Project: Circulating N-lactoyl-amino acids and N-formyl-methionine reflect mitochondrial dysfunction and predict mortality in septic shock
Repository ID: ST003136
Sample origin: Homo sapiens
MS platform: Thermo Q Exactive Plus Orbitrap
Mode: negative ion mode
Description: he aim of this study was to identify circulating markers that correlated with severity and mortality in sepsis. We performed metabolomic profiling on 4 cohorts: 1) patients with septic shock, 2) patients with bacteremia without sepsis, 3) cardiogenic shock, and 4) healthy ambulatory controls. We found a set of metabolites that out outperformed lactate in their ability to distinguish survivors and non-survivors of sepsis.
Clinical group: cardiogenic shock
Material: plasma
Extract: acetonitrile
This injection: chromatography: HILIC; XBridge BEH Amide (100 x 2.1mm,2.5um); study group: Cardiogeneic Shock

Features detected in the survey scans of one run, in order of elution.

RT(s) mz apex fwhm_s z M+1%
379 86.025 1.3e5 24 - -
379 388.017 1.3e5 5 - -
379 283.029 1.2e5 8 - -
379 102.020 1.1e5 7 - -
379 212.065 9.5e4 6 - -
379 403.022 7.0e4 5 - -
381 671.077 7.4e5 5 1 48
381 146.046 3.9e5 7 - -
381 122.025 3.6e5 7 - -
381 515.098 2.7e5 5 - -
381 342.000 2.7e5 5 - -
381 164.012 2.5e5 8 - -
381 173.057 2.3e5 6 - -
381 351.009 2.3e5 8 - -
381 240.001 2.0e5 5 - -
381 431.023 1.8e5 6 - -
381 78.265 1.6e5 6 - -
381 130.087 1.3e5 76 - -
381 247.094 1.2e5 5 - -
381 342.998 1.0e5 5 - -
381 775.061 8.8e4 5 - -
381 110.009 8.6e4 5 - -
381 174.041 8.5e4 5 - -
381 433.013 8.1e4 4 - -
381 238.084 7.3e4 5 - -
381 391.001 6.8e4 5 - -
381 139.026 4.9e4 11 - -
381 276.109 3.7e4 6 - -
382 147.030 4.4e5 8 - -
382 166.015 4.1e5 5 - -
382 201.026 2.7e5 10 - -
382 117.016 1.9e5 7 - -
382 261.073 1.1e5 6 - -
383 100.986 6.4e5 16 - -
383 389.126 2.4e5 11 - -
383 115.004 2.0e5 13 - -
383 183.016 6.8e4 11 - -
383 129.092 5.9e4 19 - -
383 105.047 4.4e4 21 - -
383 132.020 4.3e4 19 - -
384 135.030 7.7e5 12 - -
384 396.115 2.6e5 5 - -
384 182.989 1.1e5 12 - -
384 114.933 9.7e4 5 - -
384 103.004 6.9e4 21 - -
384 127.948 5.5e4 5 - -
384 196.983 4.3e4 15 - -
384 239.040 4.2e4 6 - -
384 177.129 3.8e4 16 - -
385 109.041 9.8e4 22 - -
385 499.219 5.1e4 6 - -
387 233.078 4.5e5 10 - -
387 204.971 4.4e5 16 - -
387 215.068 4.1e5 9 1 9
387 229.094 2.3e5 12 - -
387 508.219 2.1e5 9 - -
387 255.048 1.7e5 9 - -
387 255.060 1.7e5 7 - -
387 178.072 1.4e5 7 - -
387 270.943 1.2e5 12 - -
387 474.941 5.9e4 6 - -
387 277.042 5.2e4 6 - -
387 162.960 5.0e4 9 - -
387 458.910 4.6e4 5 - -
387 188.939 4.6e4 10 - -
388 185.076 7.5e5 14 - -
388 353.149 6.4e5 14 - -
388 416.145 4.6e5 9 - -
388 286.974 3.2e5 18 - -
388 105.038 3.0e5 19 - -
388 352.946 1.4e5 9 - -
388 434.949 1.3e5 9 - -
388 285.990 1.3e5 15 - -
388 325.114 1.0e5 6 - -
388 144.976 1.0e5 16 - -
388 435.153 9.7e4 9 - -
388 335.139 9.2e4 10 - -
388 171.041 8.5e4 7 - -
388 391.123 7.6e4 10 - -
388 352.146 7.5e4 13 - -
388 392.938 6.8e4 7 - -
388 310.935 6.7e4 7 - -
388 146.966 6.0e4 6 - -
388 262.955 5.7e4 11 - -
388 415.142 5.4e4 9 - -
388 540.913 4.9e4 5 - -
388 220.945 4.8e4 10 - -
388 598.955 4.6e4 6 - -
388 126.031 4.5e4 18 - -
388 174.955 4.5e4 6 - -
388 110.036 4.2e4 21 - -
389 116.929 8.0e5 14 - -
389 194.906 5.2e5 9 - -
389 117.929 1.0e5 21 - -
389 173.957 8.2e4 6 - -
389 232.979 5.8e4 6 - -
389 272.883 3.9e4 5 - -
390 296.038 7.5e5 11 1 9
390 344.006 3.0e5 9 - -
390 404.944 7.2e4 9 - -
390 318.020 6.7e4 10 - -
390 365.988 4.4e4 6 - -
392 79.957 4.4e5 5 - -
392 282.948 3.7e5 10 - -
392 274.105 2.6e5 6 - -
392 114.933 2.1e5 6 - -
392 451.117 1.3e5 5 - -
392 484.808 1.3e5 7 - -
392 433.002 1.1e5 7 - -
392 102.038 6.6e4 21 - -
392 90.010 6.5e4 21 - -
392 224.906 4.5e4 9 - -
392 476.966 4.2e4 9 - -
393 238.892 8.6e5 7 - -
393 96.963 6.1e5 6 - -
393 456.808 5.7e5 6 - -
393 96.956 4.1e5 5 - -
393 218.905 3.9e5 6 - -
393 576.758 3.2e5 4 - -
393 478.790 2.4e5 6 - -
393 411.020 2.3e5 6 1 22
393 380.823 2.2e5 7 - -
393 632.205 1.9e5 6 1 27
393 120.938 1.8e5 9 - -
393 314.877 1.7e5 5 - -
393 96.966 1.6e5 5 - -
393 136.953 1.3e5 7 - -
393 338.855 1.3e5 5 - -
393 458.803 1.2e5 5 - -
393 134.916 1.1e5 9 - -
393 240.887 8.6e4 6 - -
393 180.943 8.4e4 6 - -
393 530.970 6.5e4 5 - -
393 686.667 5.6e4 6 - -
393 227.087 5.2e4 21 - -
393 494.764 5.0e4 5 - -
393 260.966 4.9e4 7 - -
393 161.948 4.8e4 6 - -
393 394.006 4.6e4 5 - -
394 96.929 5.7e5 4 - -
394 358.841 4.2e5 7 - -
394 96.965 2.5e5 6 - -
394 232.884 1.6e5 5 - -
394 96.954 1.3e5 6 - -
394 352.833 9.4e4 5 - -
394 236.078 9.1e4 10 - -
394 218.914 8.9e4 6 - -
394 360.837 6.2e4 5 - -
394 472.782 5.9e4 5 - -
394 480.786 5.7e4 5 - -
394 95.952 5.4e4 7 - -
394 134.895 5.3e4 6 - -
394 262.869 5.2e4 7 - -
394 552.952 5.0e4 5 - -
394 404.800 4.2e4 6 - -
395 260.873 6.2e5 8 - -
395 96.992 5.0e5 6 - -
395 88.988 3.2e5 10 - -
395 175.937 2.3e5 5 - -
395 402.805 2.1e5 7 - -
395 111.009 1.6e5 22 - -
395 253.915 1.2e5 5 - -
395 544.736 1.1e5 7 - -
395 522.754 1.0e5 6 - -
395 254.911 1.0e5 5 - -
395 331.839 9.6e4 7 - -
395 230.031 8.5e4 7 - -
395 254.866 7.1e4 7 - -
395 374.815 6.3e4 5 - -
395 418.779 4.7e4 7 - -
395 270.926 4.7e4 5 - -
396 194.906 6.7e5 4 - -
396 166.015 4.1e5 12 - -
396 240.938 2.7e5 10 - -
396 322.941 1.6e5 5 - -
396 303.084 1.2e5 5 - -
396 306.910 8.4e4 4 - -
396 143.916 8.4e4 10 - -
396 364.951 7.8e4 10 - -
396 276.848 7.1e4 7 - -
396 118.918 6.0e4 12 - -
396 454.984 5.9e4 10 - -
396 298.922 5.8e4 7 - -
396 200.987 5.8e4 8 - -
398 135.030 5.0e5 5 - -
398 195.051 4.7e5 5 - -
398 182.032 3.2e5 4 - -
398 165.041 2.7e5 5 - -
398 147.030 2.5e5 12 - -
398 165.019 2.0e5 59 - -
398 155.046 1.9e5 4 - -
398 175.025 1.6e5 5 - -
398 204.971 1.4e5 5 - -
398 146.046 1.2e5 5 - -
398 342.998 1.1e5 12 - -
400 101.061 8.4e5 10 - -
400 391.009 3.2e5 5 - -
400 405.028 1.8e5 6 - -
400 289.068 1.5e5 5 - -
401 347.003 5.8e5 14 - -
